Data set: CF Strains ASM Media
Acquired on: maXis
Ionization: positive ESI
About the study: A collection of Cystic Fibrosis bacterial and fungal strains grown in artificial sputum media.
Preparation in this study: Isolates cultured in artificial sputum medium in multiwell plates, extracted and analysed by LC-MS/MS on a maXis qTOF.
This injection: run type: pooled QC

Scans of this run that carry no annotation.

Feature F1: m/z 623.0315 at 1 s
mz,intensity
268.996,8
291.935,15
353.956,11
393.971,12
395.966,14
413.971,9
414.959,9
415.978,10
416.954,9
455.990,20
456.987,10
475.986,29
477.987,32
540.004,92
540.066,8
541.024,11
558.015,26
623.032,100

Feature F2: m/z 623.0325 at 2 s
mz,intensity
289.940,15
331.956,15
351.956,12
352.946,10
391.976,11
393.972,22
406.485,10
413.974,19
415.973,17
455.981,22
456.986,12
457.984,12
475.991,23
477.989,44
540.004,100
541.009,11
558.009,48
623.029,88

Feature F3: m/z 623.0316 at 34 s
mz,intensity
204.975,17
270.008,16
287.950,14
290.922,14
333.953,14
351.963,19
393.970,21
395.974,15
413.974,28
415.972,20
416.039,14
455.986,25
475.989,21
477.986,40
540.007,90
541.005,32
558.019,71
623.030,100

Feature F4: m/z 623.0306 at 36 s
mz,intensity
248.977,20
303.327,17
331.953,28
333.943,14
391.972,12
393.973,13
395.972,14
411.982,15
413.978,26
415.973,26
455.986,19
475.998,42
477.988,49
540.006,86
541.009,28
542.010,14
558.020,34
623.035,100

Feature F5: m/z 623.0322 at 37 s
mz,intensity
168.003,12
248.911,12
329.962,22
331.951,11
332.944,11
333.948,11
353.954,12
393.968,11
413.974,21
455.990,17
457.981,18
475.995,18
477.990,39
540.006,100
541.013,20
558.019,23
585.180,11
623.030,80

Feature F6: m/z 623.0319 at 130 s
mz,intensity
149.951,10
186.964,17
271.987,9
329.958,12
331.954,15
341.891,11
354.938,11
373.972,11
378.895,10
393.973,25
413.980,26
415.971,11
475.992,16
477.994,21
540.007,100
541.009,18
558.018,13
623.032,81

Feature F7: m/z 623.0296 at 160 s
mz,intensity
144.003,16
158.011,16
165.024,16
331.948,16
361.437,17
393.965,25
413.977,22
415.965,31
455.978,30
475.998,20
477.988,26
478.992,16
493.995,19
520.005,17
540.004,100
541.001,19
558.018,29
623.030,88

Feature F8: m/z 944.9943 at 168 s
mz,intensity
82.947,25
115.042,73
322.192,31
579.693,34
587.766,22
596.876,21
609.010,32
616.850,25
644.016,26
671.044,26
717.821,25
760.638,24
781.708,22
811.714,23
818.803,28
836.773,23
942.079,34
944.990,100

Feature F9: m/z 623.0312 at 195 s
mz,intensity
226.146,13
229.085,14
267.939,18
269.933,16
301.074,16
331.954,13
393.968,18
394.982,17
413.978,36
415.978,22
455.982,24
475.998,26
477.987,31
540.004,100
558.017,31
596.134,13
602.021,15
623.031,62

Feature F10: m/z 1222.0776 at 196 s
mz,intensity
53.932,8
185.037,10
234.749,9
301.073,100
302.071,32
302.144,10
303.074,12
303.109,9
319.099,9
355.274,9
451.940,9
933.534,12
978.634,9
996.600,8
1043.155,8
1048.651,10
1056.326,8
1207.805,10

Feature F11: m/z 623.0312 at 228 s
mz,intensity
126.014,10
236.161,11
289.934,15
331.950,11
351.690,11
391.977,12
393.976,12
413.979,34
415.983,10
475.989,20
477.988,23
478.990,12
494.005,17
540.004,71
541.024,11
558.016,25
559.013,11
623.030,100

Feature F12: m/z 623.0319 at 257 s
mz,intensity
126.002,9
248.990,10
289.942,9
309.945,13
333.062,12
351.958,11
352.938,12
374.782,10
393.969,13
413.983,12
415.970,10
455.986,18
476.006,12
477.982,38
540.004,100
558.020,20
602.025,10
623.033,84

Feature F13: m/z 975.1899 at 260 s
mz,intensity
333.063,11
355.045,100
356.046,20
357.039,7
666.110,5

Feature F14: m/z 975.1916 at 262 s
mz,intensity
121.937,4
202.006,5
330.979,5
333.063,23
334.067,11
335.058,4
350.773,7
354.705,5
354.742,7
355.044,100
356.045,21
357.042,12
358.045,11
358.421,5
592.818,5
665.123,5
699.060,6
733.974,5

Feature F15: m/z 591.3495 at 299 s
mz,intensity
105.070,5
117.069,6
191.084,4
218.108,4
233.133,19
234.136,11
278.191,100
279.193,33
280.194,5

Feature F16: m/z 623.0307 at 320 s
mz,intensity
165.011,13
180.971,12
289.940,17
331.955,13
351.965,24
352.044,13
378.965,14
393.978,28
455.990,23
457.981,15
476.010,20
477.989,51
478.046,14
540.004,70
542.021,13
558.021,19
620.989,13
623.029,100

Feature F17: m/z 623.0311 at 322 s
mz,intensity
81.962,13
145.014,19
255.048,13
289.941,30
290.004,18
290.930,18
351.951,12
352.944,12
371.959,18
393.966,18
473.986,13
475.992,19
477.990,27
540.004,100
541.007,23
558.018,21
614.458,15
623.032,57

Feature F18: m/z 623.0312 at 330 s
mz,intensity
212.914,8
243.940,7
271.977,7
290.936,7
311.009,10
320.973,8
322.105,100
323.110,16
351.967,11
395.960,8
415.972,9
452.049,7
455.980,15
476.057,7
477.985,10
540.004,54
558.023,20
623.034,40

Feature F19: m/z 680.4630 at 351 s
mz,intensity
131.002,24
133.003,27
146.108,30
159.080,28
169.026,29
177.170,24
256.947,28
297.165,31
302.967,24
344.893,26
447.954,27
498.957,24
527.031,26
569.685,28
609.015,23
616.627,27
625.037,32
680.459,100

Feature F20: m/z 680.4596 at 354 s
mz,intensity
109.047,47
121.028,38
170.796,29
336.117,46
336.747,39
337.134,28
339.195,29
374.020,28
378.957,32
407.961,37
510.039,37
534.000,30
556.187,42
579.803,29
592.339,32
611.195,29
677.362,34
680.459,100

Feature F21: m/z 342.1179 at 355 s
mz,intensity
212.104,4
243.041,5
248.222,4
258.079,5
268.097,100
269.099,14
286.104,10
294.101,9
314.084,7
315.092,4
316.085,10
319.091,5
327.058,4
328.100,6
329.108,5
334.088,4
335.093,5
340.117,4

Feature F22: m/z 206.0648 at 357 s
mz,intensity
117.074,45
131.000,53
150.064,43
156.080,42
164.078,34
164.853,26
167.070,52
184.115,100
185.116,31
200.104,30

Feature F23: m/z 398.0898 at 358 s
mz,intensity
145.050,24
166.975,20
182.977,20
238.921,19
258.081,23
268.096,35
269.104,39
276.092,50
280.248,19
294.101,63
298.072,22
299.100,24
316.085,86
328.085,26
334.099,78
336.120,100
337.126,52
346.092,21

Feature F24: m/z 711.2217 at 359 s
mz,intensity
115.962,10
126.025,9
229.913,15
245.146,10
336.121,33
337.123,29
378.075,10
397.347,9
398.092,84
399.093,17
401.092,10
416.103,100
417.104,35
418.102,17
429.073,9
578.783,10
617.229,10
650.995,10

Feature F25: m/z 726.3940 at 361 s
mz,intensity
173.129,8
185.161,11
215.066,9
228.970,8
258.913,8
283.154,8
336.120,100
337.122,16
358.213,9
361.986,10
389.195,8
399.291,9
407.074,10
416.026,10
418.109,11
549.466,12
649.028,11
666.787,9

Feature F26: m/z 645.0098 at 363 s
mz,intensity
195.124,4
247.270,4
268.098,9
269.116,5
314.138,12
315.136,10
322.164,5
336.120,100
337.128,7

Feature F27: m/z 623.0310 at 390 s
mz,intensity
128.010,12
192.002,15
287.950,13
288.936,15
331.957,15
353.954,16
393.970,15
413.977,16
455.983,19
457.982,14
475.990,36
477.994,85
478.975,20
540.005,100
541.004,17
558.013,14
594.116,14
623.032,79

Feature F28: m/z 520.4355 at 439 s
mz,intensity
149.020,8
193.960,6
228.973,7
242.282,100
243.289,7
244.015,13
244.058,6
266.041,6
301.139,16
353.261,10
421.274,6
433.375,5
454.084,7
457.522,8
460.243,8
461.318,6
467.280,6
499.335,8

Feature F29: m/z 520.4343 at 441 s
mz,intensity
85.875,8
104.114,11
125.838,8
131.005,8
162.095,7
186.943,7
208.853,8
242.282,100
243.289,23
257.021,7
265.134,7
280.099,6
297.062,6
301.134,13
328.953,7
394.215,9
399.240,8
425.401,6

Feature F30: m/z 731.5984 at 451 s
mz,intensity
86.098,11
109.101,9
117.091,12
157.120,9
167.150,9
184.074,100
184.948,9
212.123,10
258.811,9
301.305,11
309.213,12
353.299,8
356.388,8
372.128,8
436.289,9
591.534,9
616.959,10
633.565,8

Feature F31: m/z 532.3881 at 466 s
mz,intensity
132.987,32
141.065,29
266.050,18
276.828,36
296.001,21
357.145,26
364.764,17
398.200,22
403.980,35
413.262,28
414.253,23
442.205,14
477.676,17
478.415,37
495.381,33
532.383,100

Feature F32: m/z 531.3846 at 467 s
mz,intensity
162.053,15
164.933,8
167.001,12
215.016,12
262.818,8
270.145,11
281.251,8
290.992,8
323.157,14
337.119,11
362.872,13
367.182,11
399.816,7
477.034,9
495.257,8
513.299,9
519.610,8
531.382,100

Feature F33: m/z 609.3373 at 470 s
mz,intensity
104.107,9
155.012,8
179.133,7
184.074,25
257.091,6
268.286,8
287.789,5
288.862,5
323.264,6
339.290,7
373.244,8
402.252,6
524.770,5
531.370,6
556.727,6
599.944,6
607.270,5
609.338,100

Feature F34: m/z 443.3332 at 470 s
mz,intensity
98.985,8
118.087,7
144.065,9
207.210,4
210.842,11
210.935,7
307.837,6
313.207,6
323.148,9
334.093,6
356.223,7
360.792,8
385.810,7
399.212,7
439.513,4
441.332,5
443.332,100

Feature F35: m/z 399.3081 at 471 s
mz,intensity
93.886,10
109.097,9
117.962,11
125.000,9
154.943,9
164.930,10
252.939,13
264.264,10
269.936,10
286.260,11
296.292,9
339.833,12
341.252,14
344.226,10
378.664,9
384.332,9
397.395,10
399.306,100

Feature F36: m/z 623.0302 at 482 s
mz,intensity
115.090,25
123.994,15
127.985,16
161.966,21
204.971,15
331.003,16
393.972,17
413.968,18
415.975,19
440.423,17
455.992,40
475.990,29
477.983,59
540.003,100
541.012,19
558.016,40
559.024,25
623.032,67

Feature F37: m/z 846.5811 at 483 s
mz,intensity
87.047,15
125.005,14
170.140,11
184.073,100
184.122,12
205.095,17
235.240,12
310.386,13
478.355,12
549.309,11
566.484,11
624.408,12
661.635,14
662.604,19
802.848,11
808.191,12
843.596,11
844.532,11

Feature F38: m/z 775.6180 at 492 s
mz,intensity
109.099,12
119.087,8
135.116,10
164.147,9
173.017,9
184.074,100
261.167,8
264.267,10
353.273,9
437.902,10
524.111,9
574.557,9
599.492,10
633.591,12
634.577,17
636.591,9
661.621,10
775.625,16

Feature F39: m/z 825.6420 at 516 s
mz,intensity
125.000,13
184.073,100
185.074,14
264.264,14
282.283,10
326.259,9
379.279,9
478.324,11
481.285,9
563.535,8
618.940,9
630.611,12
654.642,8
661.486,8
671.477,8
766.562,20
783.438,9
823.666,9

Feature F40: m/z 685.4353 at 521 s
mz,intensity
86.100,15
107.971,10
117.089,10
140.076,17
168.079,13
182.196,10
192.038,12
197.076,11
237.887,14
242.849,11
283.065,10
315.764,11
353.266,11
531.441,11
608.388,11
683.383,10
683.581,11
685.435,100

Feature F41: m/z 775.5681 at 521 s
mz,intensity
86.098,11
98.985,7
133.088,7
144.066,6
166.063,6
184.073,100
185.080,11
192.002,6
243.026,6
264.267,7
521.407,6
555.533,6
562.540,6
633.560,10
633.597,7
734.520,6
773.515,6
773.582,8

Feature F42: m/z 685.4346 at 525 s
mz,intensity
101.897,13
184.072,25
205.103,9
211.235,8
225.041,8
261.171,11
282.279,8
287.001,11
325.279,9
367.941,8
457.059,10
506.982,9
515.315,8
539.019,8
624.979,11
648.280,8
664.430,10
685.436,100

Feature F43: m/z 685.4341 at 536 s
mz,intensity
95.090,6
133.084,6
177.070,6
184.073,6
283.288,6
341.293,7
353.266,11
383.157,7
387.226,6
505.145,7
555.335,7
604.614,6
608.392,7
665.460,6
674.588,6
677.886,9
683.549,6
685.435,100

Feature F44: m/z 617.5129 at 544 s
mz,intensity
125.989,46
147.116,35
155.012,42
164.139,50
167.997,37
184.073,41
213.126,50
215.119,46
264.272,36
281.058,61
319.259,43
403.230,38
476.019,38
539.998,61
558.028,38
559.202,39
615.584,100
617.509,73

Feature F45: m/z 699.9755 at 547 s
mz,intensity
117.093,24
133.093,15
157.103,12
175.134,22
184.074,100
185.075,19
186.121,13
215.145,17
332.018,12
407.315,15
550.399,12
563.503,13
564.370,11
605.547,38
645.545,12
697.467,12
698.462,12
699.970,12

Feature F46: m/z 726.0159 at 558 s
mz,intensity
117.093,10
120.964,10
135.116,10
157.140,10
175.133,26
184.074,42
235.188,9
245.221,9
273.189,9
589.517,18
627.526,12
663.448,18
664.449,27
685.343,11
685.433,100
686.437,51
687.444,16
722.569,12

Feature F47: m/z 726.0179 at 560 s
mz,intensity
75.978,8
103.088,8
175.133,14
179.070,9
184.075,15
184.105,9
186.122,9
215.143,10
233.177,14
245.162,9
273.190,14
428.337,9
627.517,12
663.456,16
685.432,100
685.531,8
686.433,42
687.430,12

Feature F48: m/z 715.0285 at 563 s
mz,intensity
69.065,8
108.088,8
117.091,12
175.133,14
184.072,100
184.116,7
185.071,8
215.144,19
231.156,8
233.174,11
245.230,8
291.217,8
447.292,9
574.505,9
575.501,30
577.297,7
577.518,86
578.521,24

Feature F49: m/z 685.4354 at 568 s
mz,intensity
73.048,7
120.964,4
133.109,6
183.079,7
184.071,5
186.120,5
255.163,4
282.279,5
366.372,5
400.250,4
522.051,5
549.407,5
552.353,4
553.326,5
604.530,5
608.393,5
609.395,8
685.433,100

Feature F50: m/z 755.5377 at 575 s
mz,intensity
117.090,10
121.058,9
134.000,9
157.105,9
175.135,16
184.073,100
186.126,9
215.144,16
229.142,9
233.179,9
243.174,9
465.353,10
576.573,13
617.559,13
618.530,12
661.618,15
694.510,13
755.545,8

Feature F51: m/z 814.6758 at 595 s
mz,intensity
184.074,100
185.073,4
252.265,5
264.265,14
265.270,6
370.364,4
616.598,14
617.605,6
634.609,6
635.618,7
796.662,8
797.674,5

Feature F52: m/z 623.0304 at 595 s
mz,intensity
252.264,22
264.268,100
265.272,26
282.281,38
331.950,22
393.962,19
415.973,19
455.994,23
476.997,17
477.987,31
540.007,50
541.002,15
604.588,15
605.605,17
620.357,16
620.509,27
621.413,18
623.030,50

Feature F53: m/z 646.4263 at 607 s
mz,intensity
99.095,16
117.087,19
177.117,17
206.149,16
247.246,25
262.254,25
264.268,100
265.250,17
282.282,16
345.178,22
371.247,17
407.187,19
613.601,16
630.619,37
632.636,19
643.579,28
644.537,16
646.427,17

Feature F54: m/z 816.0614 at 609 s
mz,intensity
117.092,39
157.103,11
175.133,23
176.145,10
184.074,100
186.124,16
215.141,12
233.174,16
273.186,11
514.828,11
616.605,32
634.613,35
635.619,10
796.670,58
797.665,12
798.693,10
813.675,19
816.056,36

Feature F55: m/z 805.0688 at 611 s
mz,intensity
117.092,32
157.101,30
175.132,64
176.133,31
184.073,100
185.078,28
186.125,30
215.143,21
233.176,34
251.130,18
266.995,17
283.998,43
291.212,26
302.210,21
619.380,17
703.667,19
711.609,18
802.574,24

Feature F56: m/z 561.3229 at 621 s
mz,intensity
205.195,15
219.176,16
262.258,13
277.275,14
279.155,15
281.294,54
282.278,100
299.304,35
309.325,40
310.312,75
327.341,30
513.367,13
515.319,19
528.096,15
556.029,14
559.379,54
559.515,28
561.327,56

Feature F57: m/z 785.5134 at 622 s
mz,intensity
117.096,19
179.989,16
184.072,100
203.124,48
229.143,42
247.115,15
258.165,25
261.166,25
287.179,16
417.252,16
617.505,26
618.530,19
645.555,15
664.452,19
689.627,32
782.570,20
783.573,15
785.511,23

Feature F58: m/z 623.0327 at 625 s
mz,intensity
209.114,25
260.163,25
264.267,75
265.274,54
265.976,26
268.300,27
297.155,26
309.950,33
393.967,40
455.983,42
457.271,25
477.984,39
540.004,100
541.010,33
601.479,28
619.583,27
620.370,43
623.038,97

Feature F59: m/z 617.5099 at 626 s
mz,intensity
173.121,36
233.165,43
243.122,43
279.238,43
282.283,44
298.273,36
321.180,37
333.233,43
341.065,36
363.319,58
380.337,51
393.975,36
437.311,36
490.294,47
540.007,88
574.350,38
615.576,57
617.508,100

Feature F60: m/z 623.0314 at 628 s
mz,intensity
116.074,24
252.270,31
264.267,100
265.274,69
282.280,35
292.921,26
369.304,23
419.367,23
455.980,29
457.988,25
477.988,41
540.004,67
541.010,26
558.016,22
604.608,24
619.366,51
619.633,24
623.030,65

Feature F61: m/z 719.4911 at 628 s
mz,intensity
117.091,27
145.089,15
177.123,18
184.072,55
204.162,15
206.140,31
214.970,16
215.165,20
229.160,18
264.173,16
264.199,16
293.210,19
413.263,16
575.502,44
577.516,100
578.523,27
579.534,17
717.285,18

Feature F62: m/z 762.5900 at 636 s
mz,intensity
113.135,13
125.141,12
184.073,100
185.077,17
186.074,12
203.127,19
231.105,11
261.129,10
316.710,10
339.287,15
448.337,16
492.323,11
538.331,13
591.489,17
617.502,13
650.464,16
661.123,11
762.583,86

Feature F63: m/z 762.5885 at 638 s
mz,intensity
87.049,9
177.120,9
178.044,9
184.075,100
185.078,8
293.210,9
324.151,9
324.212,9
380.957,8
421.286,9
591.494,11
592.499,12
606.476,15
607.604,9
608.476,16
618.512,13
701.596,9
762.586,71

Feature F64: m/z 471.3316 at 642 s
mz,intensity
177.113,11
205.135,13
240.904,9
241.093,8
250.898,10
257.085,9
260.022,10
273.179,11
278.150,8
311.241,11
363.164,9
381.806,10
412.189,11
443.138,10
452.215,10
469.256,9
469.325,16
471.327,100

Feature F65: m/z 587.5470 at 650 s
mz,intensity
80.947,6
97.103,7
115.084,5
219.167,6
222.994,5
249.153,5
277.209,5
296.241,4
322.307,5
331.214,6
361.030,4
380.240,7
447.257,6
505.328,5
505.399,6
584.617,6
585.618,5
587.548,100

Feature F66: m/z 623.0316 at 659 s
mz,intensity
115.086,33
140.007,36
236.242,39
250.260,34
253.125,31
264.268,100
264.312,52
266.271,31
268.994,31
282.284,48
540.001,92
540.109,37
558.025,50
575.323,32
619.361,38
619.592,33
620.372,53
623.034,61

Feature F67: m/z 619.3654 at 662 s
mz,intensity
117.095,15
242.276,14
247.937,13
262.258,12
264.269,38
265.280,12
266.291,12
362.305,22
380.313,32
395.974,13
425.311,13
544.892,17
560.577,13
563.474,13
616.572,40
617.512,20
617.564,30
619.367,100

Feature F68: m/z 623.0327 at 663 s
mz,intensity
169.047,29
205.987,33
264.269,100
268.296,27
282.276,26
374.968,29
393.967,43
415.978,29
475.997,27
477.985,35
493.998,31
540.003,58
558.013,34
617.409,27
619.359,39
620.247,35
620.366,35
623.029,35

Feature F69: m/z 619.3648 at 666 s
mz,intensity
87.063,25
107.084,24
117.093,25
157.799,28
169.052,24
252.271,26
253.280,24
264.270,83
282.276,26
351.959,26
362.304,27
363.308,31
414.969,24
477.989,50
540.011,67
616.564,37
617.505,30
619.365,100

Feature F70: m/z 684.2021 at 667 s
mz,intensity
167.059,23
207.035,24
225.043,64
239.095,64
281.048,27
299.065,41
301.063,20
341.021,53
355.072,45
357.062,23
359.029,64
360.029,21
401.982,31
429.087,100
430.086,42
432.084,20
616.564,25
680.450,21

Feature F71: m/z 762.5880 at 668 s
mz,intensity
86.100,16
101.074,14
117.093,21
125.000,18
141.959,16
157.123,16
162.995,18
178.124,20
184.073,100
197.095,14
203.135,14
270.289,15
307.130,15
650.462,16
759.028,19
759.574,19
760.577,19
762.584,67

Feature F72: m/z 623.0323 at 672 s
mz,intensity
77.035,36
93.069,31
117.095,28
204.993,31
226.978,28
248.297,31
262.253,52
264.269,100
273.922,28
333.944,28
477.985,70
480.972,31
540.010,63
573.370,32
619.373,72
619.600,38
620.569,42
623.032,66

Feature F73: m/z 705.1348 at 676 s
mz,intensity
105.874,12
184.075,100
185.075,9
185.116,9
242.279,9
349.290,9
431.264,9
519.788,9
560.533,9
563.512,10
577.468,9
578.488,12
588.536,9
643.532,14
645.542,15
685.583,9
703.574,36
705.132,27

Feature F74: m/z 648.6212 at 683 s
mz,intensity
82.944,11
106.963,11
109.099,16
117.992,15
158.116,16
194.190,11
252.269,12
264.268,100
265.273,41
280.299,11
282.278,19
375.098,11
610.577,15
620.906,13
623.420,11
625.924,13
645.429,12
646.639,13
